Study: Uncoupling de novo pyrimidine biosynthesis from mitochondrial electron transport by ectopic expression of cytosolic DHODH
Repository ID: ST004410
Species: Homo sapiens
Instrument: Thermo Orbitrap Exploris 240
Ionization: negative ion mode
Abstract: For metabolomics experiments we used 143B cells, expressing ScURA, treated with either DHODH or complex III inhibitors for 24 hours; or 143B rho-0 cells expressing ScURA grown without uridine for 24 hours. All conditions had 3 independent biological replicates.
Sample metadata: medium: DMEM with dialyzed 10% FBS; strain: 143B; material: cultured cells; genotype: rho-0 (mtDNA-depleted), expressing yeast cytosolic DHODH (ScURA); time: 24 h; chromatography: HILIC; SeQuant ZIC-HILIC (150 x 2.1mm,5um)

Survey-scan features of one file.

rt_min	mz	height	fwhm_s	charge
12.12	86.975	3.0e5	15	-
12.12	199.134	1.9e5	44	-
12.13	470.879	2.9e5	25	-
12.13	285.271	2.0e5	22	-
12.13	350.913	1.7e5	5	-
12.13	94.991	1.5e5	11	-
12.15	165.041	2.1e5	14	-
12.15	394.872	1.3e5	10	-
12.16	157.087	3.8e5	12	-
12.20	191.020	5.5e5	37	-
12.20	82.030	1.6e5	18	-
12.20	218.921	1.5e5	16	-
12.21	175.960	2.7e5	13	-
12.23	269.249	2.7e5	14	-
12.23	592.830	2.4e5	24	-
12.24	60.999	5.3e5	12	-
12.24	492.861	1.6e5	8	-
12.26	85.030	1.8e5	12	-
12.27	170.997	1.7e5	6	-
12.29	185.155	2.2e5	25	-
12.29	213.150	2.0e5	23	-
12.29	352.924	1.6e5	17	-
12.29	166.994	1.5e5	7	-
12.31	226.863	4.7e5	32	-
12.32	60.009	6.1e5	91	-
12.34	61.000	5.5e5	7	-
12.34	372.890	2.2e5	83	-
12.34	87.045	1.8e5	15	-
12.34	343.321	1.1e5	7	-
12.35	448.897	1.4e5	8	-
12.37	184.961	2.0e5	21	-
12.38	61.000	5.8e5	7	-
12.38	258.913	1.4e5	9	-
12.40	213.186	1.4e5	19	-
12.40	430.993	1.4e5	16	-
12.42	252.934	2.0e5	18	-
12.42	88.004	1.6e5	7	-
12.43	350.913	1.8e5	5	-
12.45	285.271	2.5e5	7	-
12.46	194.906	8.9e5	4	-
12.46	89.043	1.5e5	7	-
12.48	113.024	1.7e5	18	-
12.51	226.864	4.3e5	21	-
12.51	281.161	2.0e5	26	-
12.52	143.071	2.4e5	12	-
12.54	96.960	2.3e5	28	-
12.56	60.986	6.1e5	9	-
12.56	216.925	2.3e5	15	-
12.57	396.860	1.2e5	8	-
12.59	61.000	5.4e5	6	-
12.60	227.992	2.8e5	11	-
12.60	272.888	2.5e5	7	-
12.60	394.872	1.5e5	11	-
12.62	199.170	6.1e5	74	-
12.62	60.986	6.0e5	15	-
12.62	230.914	3.0e5	96	-
12.62	582.804	1.6e5	7	-
12.63	61.000	7.6e5	4	-
12.63	61.998	6.4e5	7	-
12.63	351.924	2.1e5	19	-
12.63	550.842	1.7e5	14	-
12.65	215.129	1.3e5	10	-
12.66	275.882	3.4e5	20	-
12.68	78.959	3.1e5	16	-
12.68	205.160	1.5e5	16	-
12.68	218.921	1.3e5	31	-
12.70	194.906	1.4e6	4	-
12.71	88.040	1.5e5	10	-
12.73	90.971	1.7e5	16	-
12.74	297.244	2.9e5	13	-
12.74	216.925	2.4e5	18	-
12.74	583.802	1.9e5	22	-
12.76	85.030	2.2e5	8	-
12.76	89.043	1.7e5	6	-
12.77	527.888	1.3e5	8	-
12.79	239.140	1.8e5	43	-
12.79	213.186	1.8e5	12	-
12.82	60.009	7.6e5	25	-
12.82	226.863	4.6e5	35	-
12.82	270.216	1.8e5	7	-
12.82	582.804	1.3e5	11	-
12.84	194.906	1.1e6	5	-
12.87	428.822	2.2e5	12	-
12.87	143.108	1.6e5	19	-
12.88	636.849	1.5e5	5	-
12.90	60.968	1.7e5	6	-
12.92	281.161	2.8e5	22	-
12.92	407.838	2.0e5	17	-
12.92	430.993	1.7e5	25	-
12.92	169.087	1.2e5	7	-
12.93	724.831	5.8e5	24	-
12.93	285.271	2.1e5	34	-
12.95	60.987	5.3e5	9	-
12.95	89.043	1.8e5	8	-
12.95	61.005	1.8e5	25	-
12.95	213.186	1.6e5	21	-
12.96	194.906	1.0e6	4	-
12.96	199.134	2.1e5	15	-
12.99	94.991	1.3e5	30	-
13.01	294.916	1.7e5	12	-
13.01	570.836	1.2e5	7	-
13.02	392.876	2.5e5	21	-
13.02	115.076	1.9e5	5	-
13.02	131.071	1.2e5	6	-
13.04	271.228	1.9e5	21	-
13.04	166.994	1.6e5	38	-
13.06	143.108	1.3e5	7	-
13.07	248.887	2.8e5	62	-
13.07	96.960	1.7e5	9	-
13.07	82.030	1.6e5	23	-
13.07	293.176	1.5e5	15	-
13.09	78.959	4.4e5	35	-
13.09	272.888	2.1e5	7	-
13.09	212.913	1.2e5	9	-
13.09	153.198	1.1e5	8	-
13.10	213.150	1.6e5	17	-
13.12	60.986	5.7e5	7	-
13.13	272.924	9.0e5	89	-
13.13	636.848	3.7e5	10	-
13.13	713.840	2.1e5	17	-
13.15	226.864	4.4e5	8	-
13.15	87.045	2.3e5	8	-
13.15	157.123	2.1e5	25	-
13.16	184.961	2.3e5	52	-
13.16	647.839	1.7e5	7	-
13.16	407.838	1.7e5	10	-
13.18	428.822	2.1e5	27	-
13.18	205.160	1.9e5	13	-
13.20	60.999	6.1e5	4	-
13.20	176.961	3.3e5	14	-
13.20	237.134	2.8e5	37	-
13.20	352.924	2.5e5	87	-
13.20	61.006	2.3e5	11	-
13.20	185.082	1.5e5	9	-
13.20	128.035	1.2e5	11	-
13.21	406.840	2.7e5	49	-
13.21	185.155	2.1e5	52	-
13.21	171.066	1.2e5	4	-
13.23	73.030	5.3e5	32	-
13.23	128.997	2.4e5	50	-
13.23	388.867	2.0e5	13	-
13.23	269.249	1.6e5	27	-
13.26	115.076	1.6e5	10	-
13.27	162.982	2.2e5	36	-
13.29	91.022	7.5e5	131	-
13.29	344.319	2.0e5	30	-
13.31	196.895	1.7e5	7	-
13.31	90.971	1.6e5	29	-
13.31	586.813	1.4e5	9	-
13.32	548.854	1.9e5	80	-
13.32	564.830	1.6e5	9	-
13.32	171.066	9.4e4	6	-
13.35	702.848	3.8e5	22	-
13.35	163.062	2.8e5	156	-
13.35	165.041	1.5e5	14	-
13.35	570.836	1.4e5	12	-
13.37	131.071	1.5e5	25	-
13.38	60.981	2.4e5	23	-
13.38	394.872	1.9e5	9	-
13.38	94.991	1.9e5	22	-
13.40	294.916	1.5e5	8	-
13.41	175.933	2.3e5	13	-
13.45	85.030	1.8e5	46	-
13.45	213.186	1.5e5	13	-
13.45	768.794	1.5e5	11	-
13.46	86.975	6.3e5	16	-
13.46	226.863	4.4e5	8	-
13.46	406.840	2.6e5	33	-
13.46	823.801	1.5e5	13	-
13.48	582.804	2.3e5	6	-
13.48	641.090	1.8e5	10	-
13.48	194.906	1.6e5	9	-
13.49	87.045	2.4e5	22	-
13.49	146.025	1.3e5	9	-
13.49	63.809	1.1e5	12	-
13.51	724.831	5.8e5	40	-
13.51	60.986	5.3e5	11	-
13.51	60.999	2.4e5	6	-
13.51	166.994	1.8e5	22	-
13.52	61.000	6.6e5	17	-
13.52	218.921	1.7e5	12	-
13.54	234.936	2.8e5	61	-
13.55	271.228	1.7e5	20	-
13.57	199.000	1.8e5	21	-
13.59	199.134	1.7e5	43	-
13.59	583.802	1.5e5	8	-
13.63	392.876	2.3e5	37	-
13.63	89.043	1.8e5	36	-
13.65	60.987	5.8e5	11	-
13.65	226.863	4.6e5	18	-
13.65	428.822	1.7e5	8	-
13.65	213.150	1.3e5	13	-
13.66	214.937	4.7e5	25	-
13.66	281.161	2.3e5	9	-
13.66	548.854	1.9e5	48	-
13.66	294.915	1.5e5	7	-
13.66	187.098	1.3e5	7	-
13.68	184.961	2.2e5	19	-
13.68	528.888	1.0e5	7	-
13.70	143.071	2.4e5	42	-
